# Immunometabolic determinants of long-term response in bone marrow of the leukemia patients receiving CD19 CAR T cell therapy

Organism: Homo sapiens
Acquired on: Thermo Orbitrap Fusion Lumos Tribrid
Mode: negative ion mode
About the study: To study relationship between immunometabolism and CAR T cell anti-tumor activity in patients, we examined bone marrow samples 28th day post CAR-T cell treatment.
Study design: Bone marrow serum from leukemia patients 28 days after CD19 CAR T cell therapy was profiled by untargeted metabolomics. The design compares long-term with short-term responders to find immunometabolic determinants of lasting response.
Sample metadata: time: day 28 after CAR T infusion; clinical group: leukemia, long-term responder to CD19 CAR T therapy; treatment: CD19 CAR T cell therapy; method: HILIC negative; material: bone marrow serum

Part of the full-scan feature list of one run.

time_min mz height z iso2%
1.09 115.9207 1.2e6 - -
1.10 89.0244 3.2e6 1 -
1.10 134.8946 1.2e6 - -
1.14 271.2279 2.1e6 1 -
1.17 582.3782 5.7e6 1 7
1.17 508.3412 1.5e6 1 -
1.19 580.3627 2.8e6 1 -
1.20 238.0775 4.2e6 2 -
1.20 331.1916 1.2e6 1 -
1.21 554.3466 1.0e7 1 5
1.21 480.3099 3.3e6 1 4
1.21 578.3472 2.0e6 1 -
1.22 254.9817 5.1e6 1 5
1.23 266.0178 4.3e6 2 -
1.23 299.2592 1.4e6 - -
1.24 297.2435 2.2e6 1 -
1.26 283.2642 1.1e7 1 2
1.27 495.4058 2.9e6 1 6
1.27 559.4728 1.6e6 1 -
1.28 383.1535 5.4e6 1 3
1.29 112.9856 1.5e7 - -
1.29 557.4578 3.8e6 1 -
1.29 371.1899 3.0e6 1 4
1.29 503.4109 1.5e6 1 -
1.30 287.9942 2.1e7 - -
1.30 583.2568 1.0e7 1 7
1.30 575.4685 2.9e6 1 -
1.30 577.4840 1.8e6 1 -
1.30 501.3954 1.8e6 1 -
1.30 475.3796 1.3e6 1 -
1.31 425.3642 3.9e6 1 4
1.31 449.3640 3.3e6 1 -
1.31 521.4213 2.0e6 1 -
1.32 573.4531 1.9e6 1 -
1.33 595.4949 1.1e7 1 9
1.33 539.4321 1.0e7 1 7
1.33 447.3483 5.6e6 1 -
1.33 493.3902 2.5e6 1 -
1.33 473.3640 2.3e6 1 -
1.33 421.3329 2.0e6 1 -
1.34 445.3327 1.5e7 1 -
1.34 593.4794 8.5e6 1 -
1.34 465.3589 3.8e6 1 -
1.34 385.1692 3.7e6 1 3
1.35 467.3745 1.2e7 1 4
1.35 413.2008 9.0e6 1 3
1.35 443.3173 2.0e6 1 -
1.36 463.3435 3.4e6 1 -
1.36 491.3746 3.3e6 1 -
1.36 519.4058 2.7e6 1 -
1.36 591.4639 2.2e6 1 -
1.36 437.3277 2.0e6 1 -
1.37 365.2698 3.3e6 1 -
1.37 227.9973 2.4e6 1 5
1.37 567.4634 1.3e6 1 -
1.38 293.1760 6.8e6 1 2
1.38 511.4007 2.8e6 1 -
1.38 517.3902 2.2e6 1 -
1.38 236.1055 1.9e6 1 -
1.38 221.1547 1.3e6 1 -
1.38 356.1716 1.2e6 1 -
1.39 165.0921 4.1e6 1 -
1.39 137.0244 2.7e6 1 -
1.39 509.3850 1.4e6 1 -
1.39 161.9137 1.3e6 - -
1.40 238.0775 1.1e7 2 -
1.40 537.4164 9.3e6 1 -
1.41 455.2479 1.8e6 1 -
1.41 489.3590 1.8e6 1 -
1.41 115.0037 1.5e6 - -
1.41 439.3434 1.5e6 - -
1.41 171.1027 2.6e6 - -
1.41 313.2386 2.1e6 1 -
1.41 337.2386 1.8e6 1 -
1.41 485.3851 1.7e6 1 -
1.41 182.0459 1.6e6 - -
1.41 299.2592 1.5e6 1 -
1.42 333.2073 8.2e6 1 -
1.42 441.3589 1.9e6 1 -
1.42 241.1810 1.8e6 - -
1.42 481.3539 1.6e6 1 -
1.42 483.3695 1.6e6 1 -
1.42 239.1653 1.6e6 - -
1.43 271.2279 5.8e6 1 -
1.43 188.0717 2.5e6 1 -
1.43 389.2700 2.2e6 1 -
1.43 431.3171 1.9e6 1 -
1.44 129.0194 4.6e6 1 -
1.45 311.2229 3.1e6 1 -
1.48 557.3213 1.5e6 - -
1.49 146.9659 1.4e6 - -
1.51 242.1762 1.5e6 1 -
1.51 179.0575 2.1e7 1 -
1.58 385.1693 2.5e6 1 3
1.58 225.0598 1.4e6 2 -
1.58 487.2737 1.3e6 1 5
1.59 112.9856 1.1e7 - -
1.59 238.0775 7.4e6 2 -
1.59 224.5634 3.8e6 - -
1.60 211.0836 2.4e6 1 -
1.60 187.1340 1.6e6 1 -
1.61 157.0870 1.2e6 1 -
1.63 391.2855 4.6e7 1 4
1.63 451.3069 8.2e6 1 4
1.63 225.0696 3.0e6 2 -
1.63 521.3489 1.3e6 1 -
1.68 130.0660 1.3e6 - -
1.68 174.0560 1.3e6 1 -
1.75 158.0612 2.1e6 1 -
1.82 116.9285 1.2e7 - -
1.82 144.0455 4.8e6 1 -
1.85 112.9856 1.1e7 - -
1.93 165.0557 8.5e6 1 -
1.93 121.0295 1.4e6 1 -
1.93 159.1027 1.4e6 1 -
1.96 112.9856 1.1e7 - -
1.97 223.1340 1.2e6 1 -
1.98 267.1237 9.2e6 1 2
2.04 281.1007 1.8e6 1 -
2.04 111.0200 1.7e6 1 -
2.04 298.0150 1.3e6 1 -
2.05 129.0556 8.1e7 1 1
2.05 130.0589 5.5e6 1 -
2.19 80.9168 2.2e6 - -
2.22 78.9188 3.9e6 - -
2.23 115.0400 9.5e6 - -
2.25 112.9856 1.2e7 - -
2.27 158.9391 1.3e7 1 3
2.27 117.9286 1.6e6 - -
2.28 134.8946 2.1e6 - -
2.28 159.9392 1.5e6 1 -
2.31 116.9285 1.4e7 - -
2.31 311.1687 5.5e6 1 4
2.31 554.3468 3.1e6 1 7
2.31 297.1530 2.1e6 1 -
2.31 236.1054 1.5e6 1 -
2.32 224.0619 3.1e7 2 -
2.32 115.0400 2.0e7 1 1
2.32 293.1759 5.5e6 1 2
2.32 325.1844 4.5e6 1 4
2.32 89.0244 3.0e6 - -
2.32 225.0598 2.3e6 2 -
2.32 339.2000 2.1e6 1 5
2.36 165.0417 8.9e6 1 -
2.37 89.0246 2.7e6 - -
2.42 116.9287 1.0e7 - -
2.44 80.9167 6.9e7 - -
2.44 78.9188 6.2e7 - -
2.47 80.9169 6.5e7 - -
2.48 239.0925 2.5e6 - -
2.50 116.9287 7.9e6 - -
2.50 180.8421 7.6e6 - -
2.51 178.8442 7.5e6 - -
2.53 78.9188 4.5e7 - -
2.54 89.0246 2.1e6 - -
2.70 116.9285 7.7e6 - -
2.73 112.9856 1.1e7 - -
2.81 112.9858 1.0e7 - -
2.82 116.9287 6.0e6 - -
2.82 89.0246 2.4e6 - -
2.84 288.9957 3.3e6 - -
2.87 113.0243 1.4e6 1 -
3.09 131.0713 3.6e6 1 -
3.20 117.0557 2.6e6 - -
3.26 117.0557 3.4e6 - -
3.42 257.0779 1.6e6 1 -
3.43 267.1085 3.4e6 1 2
3.46 173.0091 2.1e6 - -
3.47 112.9856 1.1e7 - -
3.47 142.9986 1.9e6 1 -
3.47 228.9934 1.3e6 1 -
3.47 305.0127 1.2e6 1 -
3.51 99.0088 1.6e6 - -
3.54 226.9964 3.8e6 - -
3.54 254.0154 2.3e6 1 2
3.54 225.0630 1.6e6 1 -
3.54 129.0193 1.4e6 - -
3.54 258.9917 1.3e6 - -
3.56 116.9287 8.9e6 - -
3.61 116.9285 9.3e6 - -
3.66 246.0750 1.2e6 - -
3.75 112.9858 1.1e7 - -
3.76 116.9286 9.4e6 - -
3.76 245.0126 1.5e6 1 6
3.80 89.0244 3.4e6 - -
3.83 149.0455 2.6e6 1 -
3.83 122.0840 2.3e6 1 -
3.87 112.0516 2.2e6 - -
3.87 191.0198 1.5e6 - -
3.89 112.9858 1.0e7 - -
3.89 554.3467 3.0e6 - -
3.89 582.3783 1.5e6 - -
3.91 112.9856 1.1e7 - -
3.96 112.9856 1.1e7 - -
3.97 87.0087 2.7e6 - -
3.98 117.0556 2.8e7 1 1
3.99 112.9858 1.1e7 - -
4.04 112.0516 2.4e7 - -
4.06 347.0734 1.3e6 - -
4.07 112.9856 1.2e7 - -
4.09 361.1254 5.2e6 1 3
4.12 112.0516 2.6e7 1 -
4.14 110.0248 1.3e6 - -
4.15 281.0360 1.5e6 - -
4.15 122.9757 1.2e6 - -
4.16 116.9287 8.1e6 - -
4.18 243.0622 4.9e7 1 1
4.18 279.0385 5.0e6 - -
4.18 306.0580 3.3e6 - -
4.18 303.0835 2.6e6 1 3
4.18 245.0778 2.1e6 - -
4.22 92.0254 4.0e6 - -
4.27 331.0784 8.0e6 - -
4.27 379.1009 7.0e6 1 2
4.27 357.0553 1.5e6 1 -
4.29 112.0516 2.0e7 - -
4.30 305.0127 1.3e6 - -
4.32 135.0342 3.2e6 1 5
4.32 135.0357 2.8e6 1 5
4.36 112.9856 1.1e7 - -
4.37 293.0518 2.9e6 - -
4.37 630.3649 2.1e6 1 7
4.37 173.0091 1.7e6 1 -
4.39 92.0254 6.0e6 - -
4.41 112.9858 1.0e7 - -
4.43 92.0255 5.5e6 - -
4.44 135.0311 1.7e8 1 -
4.45 116.9286 7.2e6 - -
4.45 136.0281 2.3e6 - -
4.46 112.9858 9.7e6 - -
4.47 87.0087 1.1e7 1 -
4.51 112.9858 1.0e7 - -
4.51 245.0292 1.3e6 - -
4.52 204.0665 1.4e6 - -
4.53 92.0255 3.5e6 - -
4.68 87.0087 1.6e7 1 1
4.70 232.0285 2.5e6 - -
4.70 582.3422 2.3e6 - -
4.76 112.9856 1.2e7 - -
4.85 165.0768 3.4e6 1 -
4.93 141.0169 1.8e6 - -
4.96 582.3780 4.6e6 1 -
4.96 580.3624 3.0e6 1 -
5.00 87.0088 2.4e6 - -
5.02 578.3470 2.9e6 1 -
5.12 281.2486 1.8e6 1 -
5.13 73.0295 1.9e6 - -
5.16 554.3464 1.9e7 1 6
5.16 480.3098 6.5e6 1 -
5.16 279.2329 1.2e6 1 -
5.21 103.0403 3.0e6 - -
5.28 311.1403 1.6e6 1 2
5.29 761.5821 1.3e6 1 12
5.32 197.0680 5.7e6 1 1
5.34 199.0379 1.7e6 1 34
5.39 223.0823 4.0e7 - -
5.39 332.0207 1.4e6 1 -
5.39 538.3520 1.3e6 1 -
5.40 163.0612 8.3e6 1 1
5.42 224.0857 3.7e6 1 2
5.45 582.3779 2.3e7 1 6
5.45 103.0403 8.3e6 - -
5.45 508.3410 5.9e6 1 5
5.45 602.3473 4.6e6 1 14
5.46 580.3622 1.4e7 1 -
5.46 506.3253 4.2e6 1 -
5.47 135.0121 1.6e6 1 5
5.47 568.3625 1.5e6 1 6
5.48 103.0400 1.4e7 - -
5.48 464.3150 1.7e6 1 -
5.49 578.3468 1.4e7 1 -
5.49 504.3100 4.4e6 1 -
5.49 267.1085 2.8e6 1 2
5.49 462.2997 1.3e6 1 -
5.50 554.3465 1.0e8 1 6
5.50 480.3098 3.5e7 1 4
5.51 552.3315 2.5e6 1 -
5.51 436.2837 2.2e6 1 -
5.51 109.0407 2.0e6 - -
5.52 478.2943 1.3e6 1 -
5.53 540.3676 1.3e6 1 -
5.54 151.0261 2.7e7 1 -
5.56 524.2786 2.2e6 1 -
5.57 480.3097 5.1e6 1 -
5.57 500.2786 4.2e6 1 -
5.58 112.9856 7.4e6 - -
5.58 478.2941 3.5e6 1 -
5.58 449.2548 3.0e6 1 4
5.60 476.2785 5.0e6 1 -
5.61 452.2786 5.6e6 1 4
5.64 103.0400 3.3e7 1 1
5.65 116.9286 3.3e6 - -
5.66 103.0402 3.3e7 1 1
5.66 457.2364 2.3e6 1 -
5.66 271.9994 1.7e6 1 -
5.66 229.0693 1.3e6 1 -
5.70 112.9856 6.7e6 - -
5.70 116.9285 3.3e6 - -
5.70 433.2363 1.5e6 1 -
5.71 254.6230 1.8e6 2 -
5.73 224.0789 2.4e6 1 -
5.74 195.0523 2.6e6 1 -
5.77 255.6308 3.5e6 2 -
5.77 512.2690 1.2e6 1 -
5.78 141.0169 1.3e6 - -
5.81 222.1347 2.9e6 1 1
5.82 448.3070 1.1e7 1 4
5.82 112.9856 6.9e6 - -
5.86 197.8080 2.4e6 1 50
5.86 195.8110 2.1e6 - -
5.86 124.9914 1.6e6 1 4
5.87 134.8947 1.9e7 1 34
5.87 181.0507 3.6e6 1 -
5.87 116.9285 3.1e6 - -
5.87 135.8947 2.1e6 1 31
5.87 92.9280 1.6e6 - -
5.88 267.0734 4.1e6 1 1
5.92 89.0246 1.7e6 - -
5.92 116.9285 1.3e6 - -
6.05 112.9858 3.8e6 - -
6.08 89.0244 5.5e6 - -
6.11 112.9856 5.9e6 - -
6.14 263.1037 7.8e6 1 1
6.17 194.0459 2.1e6 1 -
6.17 103.0401 1.4e6 - -
6.18 257.8192 1.2e6 - -
6.18 255.8222 1.2e6 - -
6.21 263.1037 4.2e6 1 -
6.25 134.8947 3.3e7 1 35
6.25 92.9279 1.9e6 - -
6.25 132.9003 1.6e6 - -
6.25 153.8686 1.5e6 - -
6.25 94.9250 1.3e6 - -
6.25 137.8917 1.2e6 - -
6.28 135.8947 3.6e6 1 1
6.29 116.9285 4.7e6 - -
6.32 89.0243 1.5e8 - -
6.33 243.9682 8.5e6 1 2
6.33 243.0624 7.9e6 1 1
6.33 99.9258 1.4e6 - -
6.35 195.8111 3.8e6 1 -
6.36 89.0242 5.3e8 1 1
6.36 90.0274 2.1e7 1 1
6.36 187.0421 5.5e6 1 1
6.36 197.8080 5.1e6 1 46
6.36 186.0457 1.3e6 1 27
6.36 221.0125 3.4e6 1 5
6.36 87.0091 1.6e6 - -
6.38 90.0276 1.7e7 1 -
6.42 256.0594 1.5e6 1 30
6.45 116.9285 4.4e6 - -
6.46 90.0275 4.6e6 - -
6.48 218.1033 1.3e6 1 -
6.50 130.0509 1.7e6 1 -
6.51 165.0750 1.9e7 1 -
6.51 164.0717 1.7e7 - -
6.52 203.0825 4.9e6 1 -
6.53 189.0405 3.0e6 1 1
6.56 215.0327 8.2e6 1 34
6.56 158.9391 1.3e6 - -
6.58 119.0349 3.2e6 1 -
6.59 103.0036 2.0e6 1 -
6.59 255.0874 1.7e6 1 -
6.60 130.0873 1.2e7 1 -
6.61 103.0037 4.3e6 1 -
6.61 104.0099 1.6e6 1 -
6.77 130.0873 7.9e6 1 -
6.77 287.9942 4.0e6 1 2
6.80 90.0276 1.5e6 - -
6.88 156.9908 1.1e8 1 8
6.88 352.9450 1.1e7 1 21
6.88 450.9222 5.8e6 1 28
6.88 254.9679 4.7e6 1 15
6.88 187.0014 1.7e6 1 7
6.88 548.8996 1.5e6 1 38
6.98 148.0438 2.6e6 1 4
7.05 112.9856 6.9e6 - -
7.08 116.9285 1.7e6 - -
7.14 116.0353 1.3e6 1 -
7.18 113.0243 1.3e6 - -
7.19 116.0716 1.2e6 - -
7.22 90.0277 1.3e6 - -
7.23 215.0327 1.6e7 1 33
7.23 119.0349 4.2e6 1 1
7.23 287.9942 3.8e6 1 1
7.23 242.0518 2.6e6 1 3
7.24 269.0877 3.3e6 1 2
7.25 113.0244 4.5e6 1 1
7.25 101.0244 3.4e6 1 -
7.25 143.0348 3.0e6 1 -
7.25 161.0455 2.5e6 - -
7.25 71.0138 1.9e6 - -
7.26 124.1218 5.0e7 1 1
7.26 116.0717 9.7e6 1 -
7.26 304.1853 8.5e6 1 2
7.26 296.1351 1.5e6 1 -
7.26 181.0717 1.3e6 1 -
7.27 271.2330 1.8e6 - -
7.28 206.1249 1.8e7 1 1
7.28 370.1312 3.9e6 1 -
